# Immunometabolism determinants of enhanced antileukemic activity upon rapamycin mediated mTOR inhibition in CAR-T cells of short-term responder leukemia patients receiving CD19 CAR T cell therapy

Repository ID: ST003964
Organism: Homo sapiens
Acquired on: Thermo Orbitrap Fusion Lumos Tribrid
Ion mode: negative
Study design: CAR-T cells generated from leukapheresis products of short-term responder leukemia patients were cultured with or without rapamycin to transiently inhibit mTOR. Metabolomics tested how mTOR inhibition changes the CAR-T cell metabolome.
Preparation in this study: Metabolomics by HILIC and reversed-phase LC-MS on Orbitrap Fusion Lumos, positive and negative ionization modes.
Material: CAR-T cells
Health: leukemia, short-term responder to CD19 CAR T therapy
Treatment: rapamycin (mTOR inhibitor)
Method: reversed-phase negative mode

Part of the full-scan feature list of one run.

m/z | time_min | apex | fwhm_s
421.0536 | 5.27 | 2.7e5 | 11
148.0485 | 5.27 | 2.0e5 | 10
223.0337 | 5.27 | 1.5e5 | 13
619.1454 | 5.27 | 1.2e5 | 9
438.0940 | 5.27 | 7.5e4 | 8
311.0053 | 5.28 | 7.0e5 | 18
291.0186 | 5.28 | 1.9e5 | 15
317.0181 | 5.28 | 1.3e5 | 15
420.0462 | 5.28 | 1.3e5 | 14
363.0205 | 5.28 | 1.1e5 | 17
384.0689 | 5.28 | 9.0e4 | 12
321.0101 | 5.28 | 8.3e4 | 14
387.0007 | 5.31 | 1.1e5 | 19
309.9977 | 5.32 | 4.8e5 | 18
368.9956 | 5.32 | 1.2e5 | 17
313.0061 | 5.32 | 9.8e4 | 19
300.9767 | 5.33 | 1.3e5 | 19
378.9925 | 5.35 | 8.7e4 | 21
135.9021 | 5.42 | 7.9e4 | 230
125.8732 | 5.52 | 8.8e4 | 226
207.8368 | 5.53 | 3.0e5 | 224
146.9387 | 5.54 | 4.6e5 | 231
285.9085 | 5.54 | 1.7e5 | 229
192.9289 | 5.54 | 9.5e4 | 229
371.9009 | 5.54 | 8.9e4 | 226
303.9137 | 5.54 | 8.1e4 | 227
102.9489 | 5.55 | 1.0e5 | 231
227.8945 | 5.57 | 1.0e5 | 227
257.9136 | 5.60 | 1.2e5 | 228
225.8974 | 5.62 | 3.2e5 | 227
215.8685 | 5.62 | 3.0e5 | 225
217.8656 | 5.62 | 2.0e5 | 225
352.8537 | 5.62 | 1.8e5 | 226
307.8562 | 5.62 | 1.2e5 | 227
229.8743 | 5.62 | 9.5e4 | 227
209.9268 | 5.62 | 7.9e4 | 229
197.9025 | 5.62 | 7.7e4 | 227
239.9030 | 5.63 | 2.6e5 | 229
205.8398 | 5.64 | 3.2e5 | 223
197.8081 | 5.64 | 1.9e5 | 191
209.8338 | 5.64 | 1.0e5 | 195
315.8640 | 5.65 | 1.1e5 | 227
420.8414 | 5.65 | 8.1e4 | 225
236.9290 | 5.75 | 1.2e5 | 230
195.8111 | 5.87 | 1.3e5 | 192
199.8050 | 5.87 | 8.3e4 | 192
180.8998 | 6.26 | 1.2e5 | 227
158.9787 | 6.30 | 2.3e5 | 88
117.9287 | 6.30 | 1.6e5 | 179
145.9309 | 6.49 | 4.6e5 | 23
142.9466 | 7.04 | 9.7e4 | 105
145.9309 | 7.11 | 4.4e5 | 22
165.0751 | 7.41 | 2.6e5 | 33
395.1153 | 7.43 | 1.1e5 | 31
327.1280 | 7.43 | 4.3e5 | 32
237.0962 | 7.43 | 9.6e4 | 31
145.9309 | 7.64 | 4.3e5 | 41
142.9466 | 7.74 | 1.0e5 | 55
158.9787 | 7.82 | 2.2e5 | 25
158.9787 | 8.06 | 2.1e5 | 5
142.9466 | 8.19 | 1.1e5 | 30
158.9787 | 8.22 | 2.2e5 | 11
145.9309 | 8.27 | 4.2e5 | 3
188.9077 | 8.27 | 1.4e5 | 227
172.9373 | 8.28 | 1.8e5 | 231
114.9517 | 8.28 | 1.5e5 | 230
248.9188 | 8.35 | 1.9e5 | 227
196.9412 | 8.40 | 2.6e5 | 230
158.9787 | 8.40 | 2.1e5 | 7
154.9467 | 8.46 | 9.0e4 | 230
124.1220 | 8.51 | 1.5e5 | 7
142.9466 | 8.51 | 1.1e5 | 40
197.9403 | 8.55 | 2.6e5 | 230
334.9114 | 8.62 | 1.0e5 | 226
751.2336 | 8.62 | 9.1e4 | 6
994.3132 | 8.66 | 1.9e5 | 6
154.9743 | 8.68 | 1.3e5 | 88
178.9779 | 8.69 | 1.7e5 | 230
152.9786 | 8.70 | 1.3e5 | 94
247.9625 | 8.73 | 9.0e4 | 48
145.9309 | 8.76 | 4.2e5 | 20
170.9416 | 8.76 | 3.3e5 | 230
158.9787 | 8.76 | 2.5e5 | 40
200.9332 | 8.76 | 1.9e5 | 230
199.9363 | 8.76 | 1.8e5 | 230
171.0276 | 8.77 | 9.1e4 | 47
432.1085 | 8.81 | 8.0e4 | 5
256.9552 | 8.86 | 1.0e5 | 121
265.8509 | 8.86 | 7.6e4 | 227
206.9727 | 8.87 | 2.4e5 | 135
232.0286 | 8.88 | 5.2e5 | 5
146.9612 | 8.93 | 8.1e4 | 231
180.0337 | 8.95 | 7.5e4 | 6
218.1034 | 8.98 | 3.7e5 | 4
164.9274 | 9.02 | 7.5e4 | 231
248.9605 | 9.03 | 1.0e5 | 229
230.9560 | 9.05 | 2.1e5 | 89
258.9157 | 9.08 | 1.1e5 | 227
145.9309 | 9.09 | 4.1e5 | 15
242.9435 | 9.10 | 1.2e5 | 228
170.8710 | 9.12 | 1.1e5 | 227
219.8455 | 9.12 | 9.8e4 | 227
126.8811 | 9.12 | 7.9e4 | 226
160.8422 | 9.13 | 3.2e5 | 184
162.8392 | 9.13 | 3.0e5 | 183
152.1165 | 9.13 | 1.6e5 | 5
164.8362 | 9.13 | 1.0e5 | 119
255.8222 | 9.14 | 1.8e5 | 24
257.8192 | 9.14 | 1.6e5 | 31
309.0278 | 9.14 | 8.9e4 | 3
363.9807 | 9.15 | 1.1e5 | 3
318.9831 | 9.15 | 1.1e5 | 3
326.9910 | 9.15 | 9.1e4 | 2
173.0456 | 9.16 | 1.7e5 | 12
105.0742 | 9.17 | 1.5e5 | 2
455.0457 | 9.17 | 8.5e4 | 8
260.0034 | 9.17 | 7.7e4 | 8
240.9668 | 9.18 | 2.4e5 | 8
211.0264 | 9.18 | 1.7e5 | 7
393.1411 | 9.18 | 1.3e5 | 5
129.0194 | 9.18 | 1.2e5 | 8
166.0510 | 9.18 | 9.6e4 | 25
269.9700 | 9.19 | 2.2e5 | 7
364.0722 | 9.19 | 1.4e5 | 5
187.0474 | 9.19 | 1.4e5 | 5
291.9988 | 9.19 | 1.3e5 | 7
340.0925 | 9.19 | 1.2e5 | 5
742.1299 | 9.19 | 8.5e4 | 5
185.0066 | 9.19 | 8.4e4 | 5
279.9296 | 9.19 | 7.5e4 | 8
363.0787 | 9.20 | 6.1e5 | 5
355.0572 | 9.20 | 5.4e5 | 5
324.1276 | 9.20 | 5.0e5 | 5
359.0688 | 9.20 | 4.3e5 | 5
172.0494 | 9.20 | 3.9e5 | 7
133.0602 | 9.20 | 3.7e5 | 5
327.1070 | 9.20 | 3.7e5 | 5
354.0653 | 9.20 | 3.5e5 | 5
233.9933 | 9.20 | 2.9e5 | 6
105.0742 | 9.20 | 2.8e5 | 4
561.1180 | 9.20 | 2.1e5 | 5
543.1549 | 9.20 | 2.1e5 | 7
215.0412 | 9.20 | 1.8e5 | 5
152.0739 | 9.20 | 1.7e5 | 5
361.0642 | 9.20 | 1.5e5 | 5
358.0655 | 9.20 | 1.4e5 | 5
352.0661 | 9.20 | 1.3e5 | 5
233.0042 | 9.20 | 1.3e5 | 8
562.0579 | 9.20 | 1.3e5 | 5
493.1740 | 9.20 | 1.3e5 | 5
150.8151 | 9.20 | 1.3e5 | 4
546.0875 | 9.20 | 1.2e5 | 5
508.1384 | 9.20 | 1.1e5 | 4
296.9609 | 9.20 | 1.0e5 | 5
394.0342 | 9.20 | 1.0e5 | 5
267.0098 | 9.20 | 1.0e5 | 6
766.1085 | 9.20 | 9.3e4 | 5
555.1065 | 9.20 | 7.9e4 | 6
593.0562 | 9.20 | 7.6e4 | 5
392.0373 | 9.21 | 3.3e5 | 5
346.1096 | 9.21 | 3.1e5 | 6
291.0231 | 9.21 | 2.3e5 | 7
149.0649 | 9.21 | 2.0e5 | 4
570.0661 | 9.21 | 1.7e5 | 5
189.0266 | 9.21 | 1.5e5 | 7
583.1003 | 9.21 | 1.4e5 | 7
748.1446 | 9.21 | 1.2e5 | 7
235.0034 | 9.21 | 1.0e5 | 6
236.0486 | 9.21 | 9.5e4 | 7
271.0296 | 9.21 | 9.4e4 | 8
501.1672 | 9.21 | 8.4e4 | 5
151.3251 | 9.21 | 8.0e4 | 4
202.9973 | 9.21 | 7.9e4 | 5
175.0569 | 9.21 | 7.7e4 | 7
209.0293 | 9.22 | 5.2e5 | 7
537.1379 | 9.22 | 1.9e5 | 7
529.1171 | 9.22 | 1.7e5 | 5
414.0193 | 9.22 | 1.7e5 | 7
726.1622 | 9.22 | 1.4e5 | 5
575.0922 | 9.22 | 1.3e5 | 7
559.1207 | 9.22 | 1.3e5 | 7
551.0991 | 9.22 | 1.1e5 | 5
385.0647 | 9.22 | 1.0e5 | 6
523.1493 | 9.22 | 9.5e4 | 5
153.0861 | 9.22 | 9.1e4 | 5
149.0939 | 9.22 | 8.5e4 | 5
313.9095 | 9.23 | 6.9e5 | 7
277.9326 | 9.23 | 4.9e5 | 7
315.9065 | 9.23 | 2.3e5 | 7
132.8679 | 9.23 | 1.4e5 | 213
368.0914 | 9.23 | 1.2e5 | 7
248.9747 | 9.23 | 1.0e5 | 8
565.1367 | 9.23 | 8.7e4 | 8
258.0073 | 9.23 | 8.4e4 | 8
242.9640 | 9.23 | 7.6e4 | 8
261.0002 | 9.23 | 7.5e4 | 8
424.0481 | 9.24 | 2.0e5 | 8
131.0350 | 9.24 | 1.4e5 | 261
219.0457 | 9.24 | 1.4e5 | 9
267.9982 | 9.24 | 1.3e5 | 10
